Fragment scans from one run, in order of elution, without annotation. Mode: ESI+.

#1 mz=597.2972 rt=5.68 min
93.071 <7>
95.087 <8>
107.087 <10>
119.087 <7>
121.103 <7>
126.024 <42>
133.103 <8>
147.119 <7>
201.167 <12>
208.067 <8>
215.183 <8>
339.273 <8>
464.290 <100>
482.301 <16>

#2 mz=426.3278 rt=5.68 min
81.071 <17>
93.071 <16>
95.087 <15>
105.072 <17>
107.087 <17>
109.103 <14>
119.087 <18>
145.103 <15>
147.119 <14>
159.119 <26>
165.094 <40>
337.257 <16>
355.268 <100>
373.279 <68>

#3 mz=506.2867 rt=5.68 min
81.071 <10>
93.071 <8>
95.087 <10>
105.072 <10>
107.087 <13>
119.087 <11>
133.103 <9>
145.103 <12>
147.119 <7>
159.119 <14>
199.151 <9>
213.167 <13>
355.268 <100>
373.279 <91>

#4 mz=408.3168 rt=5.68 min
81.071 <15>
93.071 <11>
95.087 <13>
105.072 <13>
107.087 <13>
119.087 <14>
133.104 <13>
145.104 <16>
147.119 <11>
159.119 <14>
213.167 <12>
355.268 <100>
372.263 <10>
373.279 <50>

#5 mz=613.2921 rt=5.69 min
126.024 <73>
157.104 <12>
159.119 <12>
199.151 <14>
208.067 <14>
209.136 <24>
213.167 <13>
227.147 <18>
319.247 <23>
337.257 <36>
462.274 <100>
480.285 <57>
498.295 <46>
516.306 <19>

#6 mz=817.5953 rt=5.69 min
81.071 <13>
95.087 <10>
105.071 <11>
107.087 <11>
119.087 <11>
133.103 <11>
145.103 <10>
147.119 <14>
159.119 <22>
161.135 <13>
337.257 <15>
355.268 <100>
373.279 <82>
391.290 <11>

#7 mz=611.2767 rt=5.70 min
126.024 <84>
180.105 <29>
208.067 <21>
209.135 <15>
227.147 <15>
235.151 <13>
317.231 <16>
335.241 <57>
353.252 <13>
460.257 <42>
478.269 <100>
496.280 <31>
514.291 <72>
531.317 <22>

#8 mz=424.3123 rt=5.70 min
95.087 <11>
143.088 <14>
145.103 <13>
157.104 <12>
209.136 <12>
235.152 <14>
245.158 <12>
253.163 <11>
271.173 <21>
317.231 <12>
335.242 <36>
353.252 <100>
371.263 <59>
389.274 <39>

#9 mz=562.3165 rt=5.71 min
75.027 <70>
81.071 <10>
92.054 <10>
93.071 <11>
95.087 <13>
119.087 <11>
145.103 <11>
159.119 <14>
337.257 <14>
411.295 <16>
428.304 <50>
429.306 <96>
446.314 <19>
482.354 <100>

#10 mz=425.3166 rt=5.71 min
93.071 <15>
95.087 <17>
143.088 <18>
145.103 <16>
157.104 <19>
271.174 <18>
335.242 <21>
336.245 <36>
353.252 <69>
354.256 <100>
371.263 <39>
372.266 <61>
389.274 <24>
390.278 <41>

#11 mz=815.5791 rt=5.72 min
81.071 <30>
93.071 <22>
95.087 <24>
105.072 <24>
107.087 <25>
133.103 <32>
145.104 <26>
159.119 <41>
335.242 <42>
353.253 <100>
355.269 <89>
371.263 <76>
373.279 <66>
389.273 <39>

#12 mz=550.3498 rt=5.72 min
81.071 <20>
95.087 <20>
105.071 <19>
107.087 <18>
109.103 <19>
119.087 <21>
133.103 <12>
145.104 <24>
147.119 <11>
159.119 <21>
213.167 <14>
381.321 <77>
399.332 <100>
417.342 <98>

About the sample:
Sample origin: Mus musculus
Mass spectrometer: Q Exactive
Title: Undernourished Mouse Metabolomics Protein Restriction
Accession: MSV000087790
